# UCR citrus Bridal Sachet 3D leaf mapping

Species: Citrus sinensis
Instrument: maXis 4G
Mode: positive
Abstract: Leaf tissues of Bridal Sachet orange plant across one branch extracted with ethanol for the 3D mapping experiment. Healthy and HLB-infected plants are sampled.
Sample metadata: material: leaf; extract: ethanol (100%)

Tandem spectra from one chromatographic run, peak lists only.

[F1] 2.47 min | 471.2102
135.1165(7)
160.0779(12)
177.0556(10)
207.0665(9)
207.1402(11)
209.1526(6)
254.1839(7)
315.1326(10)
426.1511(7)
471.2104(100)

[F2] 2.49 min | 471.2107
121.1010(26)
151.1460(20)
160.0745(26)
177.0519(29)
207.0609(28)
207.1342(22)
223.1288(24)
454.2026(21)
469.2024(18)
471.2129(100)

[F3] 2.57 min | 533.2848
131.0852(8)
160.0406(8)
160.0738(25)
269.1757(9)
270.0548(7)
337.1121(9)
481.1912(10)
517.3270(14)
531.2200(10)
533.2866(100)

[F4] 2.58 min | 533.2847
133.1012(5)
149.0933(5)
160.0762(8)
206.0400(6)
352.0901(5)
517.3196(13)
530.2153(5)
531.2048(5)
531.2747(7)
533.2836(100)

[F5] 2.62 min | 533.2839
121.1023(3)
149.0942(3)
160.0764(6)
177.0568(2)
205.1296(3)
233.1571(2)
311.1465(2)
326.1719(2)
531.2293(3)
533.2842(100)

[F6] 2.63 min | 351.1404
95.0768(6)
127.0004(24)
133.0632(9)
147.0582(6)
207.0809(6)
247.1295(86)
248.1288(14)
265.1403(7)
345.0275(6)
351.1374(100)

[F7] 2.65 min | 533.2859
121.0998(6)
133.0845(6)
160.0776(9)
177.0598(6)
205.1305(7)
207.0641(6)
339.2489(6)
517.3129(17)
531.2151(5)
533.2853(100)

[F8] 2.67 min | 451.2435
121.1005(11)
148.0750(12)
160.0754(45)
167.1056(20)
190.0874(9)
191.1177(17)
201.0372(9)
299.1169(19)
311.1410(9)
451.2458(100)

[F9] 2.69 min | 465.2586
149.0956(4)
153.0178(7)
160.0749(8)
177.0549(5)
301.0654(10)
303.0844(31)
304.0882(13)
317.0625(4)
420.1962(6)
465.2590(100)

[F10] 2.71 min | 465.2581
127.0382(3)
132.0771(4)
153.0201(5)
160.0748(27)
161.0802(4)
177.0530(8)
205.1310(4)
303.0870(22)
420.2068(10)
465.2578(100)

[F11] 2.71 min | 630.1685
147.0625(14)
153.0172(16)
177.0515(21)
303.0837(100)
304.0886(23)
331.0983(13)
449.1411(23)
465.1391(23)
476.1166(28)
630.1707(14)

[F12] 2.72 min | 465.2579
153.0155(3)
160.0750(14)
161.0791(4)
177.0542(5)
301.0697(3)
303.0836(26)
304.0877(5)
305.0955(3)
420.1956(5)
465.2578(100)

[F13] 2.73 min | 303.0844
137.0934(6)
145.0252(5)
153.0154(55)
155.0322(6)
163.0368(8)
177.0514(43)
184.0495(6)
259.1019(6)
286.0516(7)
303.0815(100)

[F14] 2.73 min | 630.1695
85.0273(12)
153.0159(13)
177.0527(10)
303.0839(100)
304.0885(18)
431.1304(12)
449.1447(16)
465.1374(29)
476.1121(25)
630.1686(17)

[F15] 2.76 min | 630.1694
85.0280(9)
129.0528(9)
153.0188(16)
303.0854(100)
304.0884(20)
377.0505(11)
449.1434(27)
465.1392(19)
476.1141(25)
630.1678(20)

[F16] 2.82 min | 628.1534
286.0430(80)
287.2365(57)
301.0668(100)
302.0764(72)
303.0882(69)
317.0656(82)
342.2736(64)
359.2851(60)
449.1417(59)
463.1279(76)

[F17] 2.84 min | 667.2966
163.0788(19)
175.0336(27)
207.0614(100)
215.1100(26)
265.0993(27)
283.1971(15)
328.0586(21)
339.1348(30)
361.0893(98)
362.0928(48)

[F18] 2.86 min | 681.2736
103.0736(21)
139.0380(17)
165.0878(22)
301.1128(49)
319.1294(29)
337.1362(37)
353.0770(18)
362.0522(14)
377.0873(100)
679.2589(27)

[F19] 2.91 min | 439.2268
81.0709(9)
131.0861(8)
168.0747(7)
201.0006(9)
201.0317(10)
261.1773(15)
277.0885(7)
289.0308(7)
436.6579(7)
439.2290(100)

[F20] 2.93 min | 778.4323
207.0671(11)
212.1366(20)
227.0800(9)
237.1365(9)
334.1856(31)
415.1455(8)
693.9885(13)
776.3032(11)
776.4007(7)
778.4288(100)

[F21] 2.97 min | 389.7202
86.0935(16)
89.0579(21)
115.0991(15)
176.1111(15)
195.1091(18)
200.0208(15)
291.1234(15)
375.7203(47)
376.2220(26)
389.7229(100)

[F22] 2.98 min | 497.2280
131.0477(6)
160.0762(6)
211.1665(7)
245.2345(7)
290.1166(10)
297.2440(5)
299.2603(9)
331.0547(6)
495.1809(7)
497.2249(100)

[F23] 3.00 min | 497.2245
83.0584(16)
123.1155(27)
177.0440(21)
233.1509(22)
334.0892(16)
414.1246(17)
455.2168(25)
494.2445(19)
495.1817(54)
497.2194(100)

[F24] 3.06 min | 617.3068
121.0998(18)
153.0548(14)
160.0690(16)
177.0547(40)
201.1610(21)
273.0682(13)
314.1491(14)
320.1353(13)
582.2247(14)
617.3031(100)

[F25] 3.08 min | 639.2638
121.1013(85)
131.0847(19)
139.1117(27)
149.0953(80)
165.1248(21)
167.0992(30)
177.0536(28)
311.1483(100)
312.1517(25)
331.0820(26)

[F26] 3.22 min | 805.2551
232.0412(7)
253.0833(15)
255.0614(9)
270.0848(17)
279.0621(10)
283.0969(13)
329.1013(100)
330.0983(12)
497.1447(19)
803.4626(17)

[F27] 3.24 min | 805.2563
251.1228(19)
255.0570(20)
283.0942(40)
291.0807(16)
297.0788(22)
329.0996(100)
330.1075(15)
497.1461(30)
803.3219(15)
803.4572(78)

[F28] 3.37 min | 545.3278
123.1136(5)
207.0594(11)
231.0765(6)
235.1658(6)
320.0713(5)
340.3090(6)
526.9883(6)
542.2239(9)
543.3071(49)
545.3267(100)

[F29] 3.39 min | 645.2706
127.0432(5)
138.0887(5)
207.1359(7)
281.1782(6)
308.0837(4)
328.0502(4)
483.2161(11)
642.2559(4)
642.3253(4)
645.2724(100)

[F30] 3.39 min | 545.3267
125.0584(13)
133.0591(14)
145.0621(12)
442.4822(12)
507.5116(14)
542.2917(19)
543.1857(14)
543.3152(62)
543.4196(24)
545.3317(100)

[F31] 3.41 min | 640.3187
207.0595(11)
207.1351(7)
281.1731(100)
282.1755(25)
299.1834(6)
316.0590(5)
317.0536(5)
331.0773(34)
332.0860(7)
637.1829(14)

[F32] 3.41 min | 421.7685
89.0597(57)
103.0722(32)
133.0844(100)
162.1047(22)
177.1134(34)
206.1383(21)
233.1273(15)
243.1452(39)
251.0287(19)
265.1651(22)

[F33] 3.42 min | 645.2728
170.0565(6)
205.0546(5)
207.0624(13)
251.1388(6)
280.2139(5)
365.1136(5)
483.2185(17)
643.2719(6)
643.3092(7)
645.2736(100)

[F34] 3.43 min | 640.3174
95.0844(20)
107.0834(24)
207.0396(18)
207.0624(30)
254.0404(18)
281.1746(100)
282.1758(19)
316.0580(28)
331.0740(58)
332.0751(20)

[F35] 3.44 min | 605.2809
147.1149(22)
163.1467(25)
165.1263(26)
169.1253(22)
289.2452(60)
307.2643(100)
308.2634(22)
311.1433(26)
323.2580(19)
369.1641(19)

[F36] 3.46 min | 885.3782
146.0622(11)
157.0926(29)
164.0674(9)
177.0518(10)
225.1062(7)
261.1227(11)
286.1053(9)
330.1386(28)
385.1716(11)
885.3803(100)

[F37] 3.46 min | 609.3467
109.0999(19)
123.1149(24)
165.1336(15)
289.2486(52)
290.2572(16)
307.2618(100)
308.2671(16)
325.2745(37)
327.2828(24)
607.2643(33)

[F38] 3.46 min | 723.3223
138.0898(10)
166.0799(21)
207.0597(11)
279.1133(11)
353.1143(11)
534.2214(80)
535.2328(16)
536.2271(14)
566.2479(100)
567.2535(33)

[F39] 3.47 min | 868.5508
89.0596(37)
133.0829(18)
167.1384(21)
187.1115(26)
207.0583(26)
251.1324(31)
636.2097(19)
671.4686(19)
865.4000(24)
868.5513(100)

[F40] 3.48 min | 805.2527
149.0594(26)
153.0165(27)
153.0549(38)
179.0302(34)
195.0618(33)
311.0935(15)
495.1279(17)
497.1439(100)
498.1443(43)
521.1439(21)

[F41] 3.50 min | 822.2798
89.0572(18)
149.0568(38)
153.0182(46)
153.0519(16)
175.1108(13)
179.0311(45)
195.0641(37)
497.1465(100)
498.1483(34)
625.1808(13)

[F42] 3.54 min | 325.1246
134.9931(10)
139.0796(10)
149.0153(10)
173.0090(10)
174.0703(10)
288.1553(11)
289.2480(15)
306.1488(12)
314.1363(12)
325.1213(100)

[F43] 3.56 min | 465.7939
89.0583(100)
103.0727(42)
133.0844(67)
173.0961(17)
177.1109(18)
191.1263(25)
195.1079(19)
235.1579(20)
268.0190(18)
397.2365(17)

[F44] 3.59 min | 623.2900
147.1152(8)
189.1236(6)
207.1358(8)
281.1732(100)
282.1777(22)
289.2497(6)
299.1831(39)
300.1903(7)
305.2446(9)
307.2592(6)

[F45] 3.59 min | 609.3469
123.1155(46)
149.1312(33)
169.1192(32)
207.0632(56)
289.2520(74)
290.2567(34)
305.2457(60)
307.2618(100)
308.2682(43)
325.2681(44)

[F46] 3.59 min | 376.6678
225.0530(4)
233.1006(4)
237.0922(6)
340.6560(9)
354.6532(45)
355.1552(11)
360.7565(3)
362.6738(5)
367.6602(8)
376.6684(100)

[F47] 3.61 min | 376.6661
292.1306(9)
310.1576(5)
312.1430(10)
321.1505(5)
340.6575(16)
354.6552(72)
355.1568(29)
363.1472(5)
368.6702(5)
376.6637(100)

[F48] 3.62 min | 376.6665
167.1414(7)
203.0986(6)
226.1053(9)
314.1351(7)
317.8133(19)
340.6544(11)
346.1320(7)
355.1569(8)
356.1358(8)
376.6657(100)

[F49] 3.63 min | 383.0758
98.9713(9)
105.0320(100)
106.0334(13)
117.0910(16)
171.0765(12)
175.1366(21)
176.1288(10)
325.1154(15)
328.1499(13)
367.2726(45)

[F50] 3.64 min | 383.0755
105.0323(100)
117.0870(22)
175.1318(12)
177.1118(9)
207.0975(9)
233.1784(9)
237.0334(10)
259.0656(10)
269.1500(9)
367.2642(92)

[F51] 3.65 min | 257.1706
83.0691(6)
105.0319(7)
113.0942(6)
215.0216(7)
216.1271(6)
217.0530(11)
227.2857(9)
238.0026(8)
244.0763(8)
257.1714(100)

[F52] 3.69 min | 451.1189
89.0613(7)
133.1060(8)
164.1547(6)
175.0808(6)
251.0540(6)
373.1156(8)
405.0995(7)
405.2124(10)
411.4932(7)
451.1183(100)

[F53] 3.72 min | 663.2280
93.0681(12)
107.0834(5)
121.1017(47)
133.1001(6)
149.0943(100)
150.0980(6)
177.0535(7)
217.0493(10)
311.1503(9)
361.0871(5)

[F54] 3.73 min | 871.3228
153.0155(19)
177.0527(20)
195.0275(18)
243.1208(40)
261.1327(36)
303.0835(100)
304.0900(14)
345.0962(25)
465.1354(15)
545.1934(13)

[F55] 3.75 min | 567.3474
105.0686(16)
135.1122(13)
145.0543(20)
182.0594(14)
242.1108(17)
249.0561(19)
283.2582(17)
318.0911(16)
355.1924(37)
567.3510(100)

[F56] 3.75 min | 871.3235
149.0986(25)
177.0591(40)
243.1152(21)
261.1280(56)
262.1360(21)
303.0833(100)
345.0903(28)
465.1557(23)
466.1492(35)
787.3364(22)

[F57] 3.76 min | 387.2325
153.0895(4)
207.0704(4)
244.1009(3)
269.1446(5)
272.1375(4)
281.1033(4)
358.1181(4)
371.1190(3)
384.6630(6)
387.2330(100)

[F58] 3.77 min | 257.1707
79.0547(10)
81.0653(6)
147.1163(6)
148.0591(5)
184.0725(5)
184.1339(4)
188.9765(5)
230.1170(8)
257.1713(100)

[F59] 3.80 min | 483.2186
109.0643(5)
127.0389(4)
159.1180(5)
167.1067(15)
185.0988(6)
237.1872(5)
411.1253(5)
465.1281(5)
465.1893(5)
483.2188(100)

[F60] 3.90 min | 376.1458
124.1204(3)
130.0642(16)
139.0912(3)
170.0595(5)
210.0438(3)
224.0858(4)
332.6773(3)
362.1559(4)
367.1398(4)
376.1463(100)

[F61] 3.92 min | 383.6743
130.0647(11)
268.1024(3)
360.6600(4)
367.2428(3)
368.6706(13)
369.1718(3)
369.6725(6)
374.6784(13)
375.1736(4)
383.6758(100)

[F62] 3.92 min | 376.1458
86.0970(2)
130.0658(16)
170.0585(3)
172.1156(2)
269.1021(2)
296.0972(2)
312.1169(3)
327.1157(2)
357.1604(3)
376.1442(100)

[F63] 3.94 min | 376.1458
93.0654(4)
130.0654(18)
170.0688(5)
207.0139(3)
215.0264(3)
225.0823(3)
354.8793(3)
362.2039(3)
374.1595(5)
376.1465(100)

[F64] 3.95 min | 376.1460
130.0670(6)
147.0543(5)
173.0495(6)
232.0616(8)
291.0880(5)
293.1437(5)
312.1267(6)
316.1504(9)
331.0831(6)
376.1462(100)

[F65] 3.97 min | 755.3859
81.0372(6)
165.0897(100)
337.2336(8)
346.0644(6)
349.2314(6)
444.1394(11)
489.3185(34)
490.3194(10)
491.3197(6)
507.3320(13)

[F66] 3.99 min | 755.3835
165.0880(100)
269.1666(12)
337.2376(13)
345.0564(21)
346.0636(40)
347.0766(16)
443.1275(27)
489.3217(59)
490.3248(18)
507.3245(20)

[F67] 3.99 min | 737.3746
165.0883(65)
177.0532(21)
203.1865(18)
241.2205(20)
366.0692(15)
381.0966(100)
382.0898(26)
489.3246(38)
725.7806(16)
735.3256(71)

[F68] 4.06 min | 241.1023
105.0419(6)
105.0724(12)
133.1031(14)
149.1319(11)
150.0491(14)
177.0089(12)
202.0839(13)
223.1267(17)
234.9901(7)
241.1033(100)

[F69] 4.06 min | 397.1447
130.0614(8)
155.0179(8)
159.9770(9)
233.0758(8)
252.0735(8)
325.1231(45)
326.1320(9)
361.1872(8)
377.0754(8)
397.1487(100)

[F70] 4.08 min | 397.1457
125.1133(5)
140.0854(4)
177.0522(4)
180.0710(4)
213.1148(4)
219.0121(4)
277.7629(5)
325.1245(26)
326.1128(10)
397.1443(100)

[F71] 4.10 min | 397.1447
133.0803(9)
165.0530(8)
171.0261(8)
194.0945(8)
235.0852(8)
275.2057(8)
325.1204(21)
329.1039(8)
395.1341(14)
397.1448(100)

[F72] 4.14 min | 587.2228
117.0721(18)
151.0730(11)
159.1157(100)
169.0943(18)
177.1250(16)
201.1305(15)
209.0817(11)
259.2389(11)
389.1569(16)
390.1658(10)

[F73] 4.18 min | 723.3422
232.1491(13)
273.2015(15)
349.2391(19)
355.1855(18)
381.1636(12)
381.2258(100)
382.2209(19)
413.1197(12)
419.1222(19)
579.2149(16)

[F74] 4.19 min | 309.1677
101.0613(7)
115.0746(9)
135.0188(7)
175.9645(8)
193.1029(9)
218.0513(8)
248.1227(8)
263.8956(9)
292.2113(7)
309.1671(100)

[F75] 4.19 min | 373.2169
213.0558(10)
255.1542(8)
273.0358(8)
293.1381(9)
313.1954(10)
320.1094(10)
325.1239(6)
330.1365(7)
342.0767(6)
373.2199(100)

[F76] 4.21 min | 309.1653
130.0454(9)
166.1225(8)
176.1349(8)
187.1098(9)
233.0262(9)
236.1230(8)
278.1189(10)
289.0399(10)
307.1816(8)
309.1647(100)

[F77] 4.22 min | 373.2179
155.0709(11)
244.0893(11)
252.0925(9)
279.0388(8)
280.0783(10)
293.1284(12)
325.1211(53)
362.1663(8)
365.6533(8)
373.2176(100)

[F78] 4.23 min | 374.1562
196.0356(26)
211.0608(63)
237.0921(13)
252.0911(33)
273.0930(13)
293.1326(13)
318.1059(36)
325.1233(100)
343.1427(13)
374.1578(22)

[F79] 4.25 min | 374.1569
191.0702(27)
196.0371(24)
211.0602(100)
212.0627(33)
305.1035(34)
318.1050(23)
327.1009(20)
333.1233(22)
351.1538(21)
374.1548(69)

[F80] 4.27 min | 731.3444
207.0602(7)
221.0796(4)
229.1445(3)
269.1742(4)
347.0717(3)
569.2861(13)
633.2666(3)
728.3416(6)
729.3143(6)
731.3474(100)

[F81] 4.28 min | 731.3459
207.0672(6)
221.0764(6)
244.0974(3)
269.1668(2)
270.1772(4)
347.0794(3)
483.1537(2)
569.2925(8)
729.3412(4)
731.3433(100)

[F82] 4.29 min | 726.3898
135.1135(14)
205.1559(14)
221.0793(30)
255.1583(22)
269.1725(100)
350.2401(31)
367.2497(40)
419.1328(24)
421.1299(35)
511.2969(18)

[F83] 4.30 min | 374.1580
156.0359(29)
244.0953(42)
261.0216(13)
293.1277(30)
305.1033(13)
311.0622(22)
325.1190(100)
333.1161(17)
365.6627(14)
374.1596(92)

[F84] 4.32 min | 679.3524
147.0415(17)
187.9973(14)
203.1066(21)
397.1415(15)
491.6640(15)
593.3419(18)
635.3602(56)
636.3549(18)
646.2542(15)
679.3569(100)

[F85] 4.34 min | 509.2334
149.1304(8)
182.0975(9)
205.1279(9)
217.1240(8)
262.1420(10)
340.9970(8)
346.0350(9)
423.2333(21)
461.2373(8)
509.2376(100)

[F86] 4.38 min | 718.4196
89.0626(11)
133.0858(17)
207.0541(12)
283.1756(22)
435.3238(51)
453.3435(100)
454.3526(15)
637.3676(10)
679.3886(26)
718.4239(40)

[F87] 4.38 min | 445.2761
99.9845(4)
178.1073(5)
235.1293(5)
247.0968(4)
317.1314(7)
323.1317(5)
328.0203(5)
374.9026(5)
443.2598(8)
445.2762(100)

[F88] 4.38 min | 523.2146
271.0405(15)
275.1544(17)
299.1038(12)
367.1306(20)
462.1092(17)
464.2255(12)
479.2193(14)
521.1539(15)
521.2418(16)
523.2125(100)

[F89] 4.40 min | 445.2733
85.0277(3)
135.0430(3)
215.1232(3)
255.1313(4)
260.1198(5)
300.0731(3)
305.1122(4)
345.1675(4)
443.2403(4)
445.2777(100)

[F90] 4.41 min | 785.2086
192.1338(13)
195.1383(11)
242.0705(12)
311.0515(11)
396.0851(11)
397.0869(15)
411.1011(100)
412.1049(28)
473.1501(13)
781.3544(13)

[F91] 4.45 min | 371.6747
271.0598(4)
312.1415(5)
323.1572(5)
328.1631(5)
335.6611(5)
340.6555(8)
342.0781(5)
349.6600(14)
350.1613(5)
371.6750(100)

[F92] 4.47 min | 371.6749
315.0858(9)
326.6611(8)
327.0458(5)
340.6556(6)
343.0789(58)
344.0862(8)
357.0959(8)
358.1030(8)
362.6756(5)
371.6742(100)

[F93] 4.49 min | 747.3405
343.0814(34)
347.0942(16)
373.1233(100)
374.1262(36)
421.1252(14)
421.1528(14)
479.3628(15)
499.2171(22)
661.2682(30)
747.3334(98)

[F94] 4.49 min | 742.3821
199.1302(13)
229.1401(14)
275.2004(14)
343.0821(45)
344.0841(14)
350.2396(12)
367.2480(12)
373.1286(100)
374.1251(18)
493.1460(16)

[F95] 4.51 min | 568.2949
99.0437(100)
180.0674(6)
325.0750(6)
347.1713(16)
367.1814(6)
369.6653(5)
373.1527(6)
484.2126(7)
548.2458(6)
568.2961(52)

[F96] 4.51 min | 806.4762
133.0865(17)
171.0365(20)
433.2250(16)
523.3895(28)
541.3898(31)
542.4008(17)
563.3763(19)
767.4490(27)
768.4476(20)
806.4747(100)

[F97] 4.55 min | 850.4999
106.0607(11)
133.0821(14)
177.1098(13)
327.1991(11)
567.4095(45)
585.4183(28)
808.0038(58)
809.0178(12)
811.4780(28)
850.5068(100)

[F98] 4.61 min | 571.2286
123.1157(9)
127.0385(6)
159.1147(53)
160.1097(7)
177.1250(13)
201.1540(6)
224.0930(6)
323.1738(16)
569.2911(100)
571.2271(90)

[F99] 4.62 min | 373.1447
183.0381(20)
219.0909(28)
271.0657(49)
292.1214(32)
342.0772(26)
343.0840(100)
344.0905(21)
357.0984(25)
360.0816(30)
371.2427(30)

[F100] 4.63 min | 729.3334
183.0748(8)
207.0648(17)
221.0805(9)
327.1867(7)
350.2385(8)
365.2335(10)
373.1523(8)
567.2648(12)
727.4432(8)
729.3383(100)

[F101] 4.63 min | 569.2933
131.0526(13)
275.1598(21)
293.1278(10)
328.0554(11)
389.1132(11)
468.8272(12)
471.8010(12)
479.2601(15)
563.2362(11)
569.2949(100)

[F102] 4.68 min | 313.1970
128.0458(6)
131.0487(22)
149.0231(7)
228.0776(7)
230.9641(6)
258.0753(7)
279.2249(7)
294.2288(7)
311.1845(8)
313.1972(100)

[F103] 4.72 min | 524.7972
145.0498(18)
249.0571(19)
259.2050(38)
277.2155(100)
278.2179(15)
307.1651(16)
381.2796(15)
391.2299(27)
393.2562(13)
400.2349(34)

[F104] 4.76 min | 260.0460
167.0293(16)
186.0279(42)
195.0329(36)
209.0155(23)
223.0629(37)
224.0627(100)
225.0403(94)
226.0417(82)
227.0390(88)
260.0469(25)

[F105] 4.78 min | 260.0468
186.0268(16)
207.0271(18)
223.0613(67)
224.0623(100)
225.0439(91)
226.0439(81)
227.0192(27)
227.0370(33)
243.0003(16)
260.0449(67)

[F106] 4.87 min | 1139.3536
365.0614(7)
395.1089(100)
396.1124(21)
767.2314(21)
768.2343(8)

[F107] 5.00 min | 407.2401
101.0939(7)
258.0972(9)
281.3390(7)
317.0317(7)
329.2452(7)
367.1670(9)
400.0743(7)
405.2143(20)
405.2714(10)
407.2411(100)

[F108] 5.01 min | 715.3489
243.1363(4)
336.9212(5)
351.2504(9)
480.1877(4)
551.2806(4)
552.2195(4)
553.2897(8)
554.2986(7)
712.3497(5)
715.3516(100)

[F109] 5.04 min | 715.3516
123.0768(12)
167.0723(14)
553.2963(20)
556.3572(11)
647.6853(12)
652.6876(11)
712.3593(12)
713.3320(14)
713.4517(13)
715.3518(100)

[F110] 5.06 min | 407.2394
101.0589(5)
160.9154(7)
173.0126(5)
184.0353(5)
205.0668(6)
225.0708(10)
271.1430(6)
343.0769(7)
405.2285(5)
407.2367(100)

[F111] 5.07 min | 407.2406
166.1353(9)
174.0565(9)
182.0104(9)
187.0390(9)
208.0141(9)
245.2005(12)
269.0729(8)
315.1453(8)
328.1218(9)
407.2385(100)

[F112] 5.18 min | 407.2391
133.0142(5)
188.9714(6)
211.0233(8)
226.0446(21)
241.0681(24)
387.1571(5)
405.1108(9)
405.1508(20)
405.4355(7)
407.2415(100)

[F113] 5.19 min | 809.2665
183.0324(8)
211.0664(10)
312.0972(11)
329.0994(17)
357.1055(12)
373.1263(100)
374.1278(29)
407.2299(9)
407.2571(9)
733.4797(11)

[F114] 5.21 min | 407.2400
191.0683(7)
234.9651(9)
241.0716(14)
273.0703(5)
309.1517(6)
316.0546(6)
325.1655(6)
330.8261(5)
391.1060(5)
407.2395(100)

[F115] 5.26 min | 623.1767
233.0323(7)
320.0346(8)
329.0406(9)
372.0487(8)
401.0661(51)
402.0697(11)
407.0963(12)
409.0850(18)
416.0950(22)
623.1783(100)

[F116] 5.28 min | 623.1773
312.0604(8)
339.0652(10)
401.0682(30)
403.1382(16)
407.0809(10)
409.0815(9)
416.0876(16)
425.1221(10)
620.4478(9)
623.1716(100)

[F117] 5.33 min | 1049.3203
145.1037(6)
269.1810(6)
365.0987(100)
366.1088(9)
367.1057(6)
707.2108(25)
708.2101(6)
709.2200(5)
1012.5007(6)
1030.5177(10)

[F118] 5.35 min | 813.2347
163.1106(7)
365.0948(6)
395.0750(30)
410.0972(9)
411.1002(12)
412.1153(6)
425.1200(100)
426.1218(39)
427.1274(8)
443.1287(8)
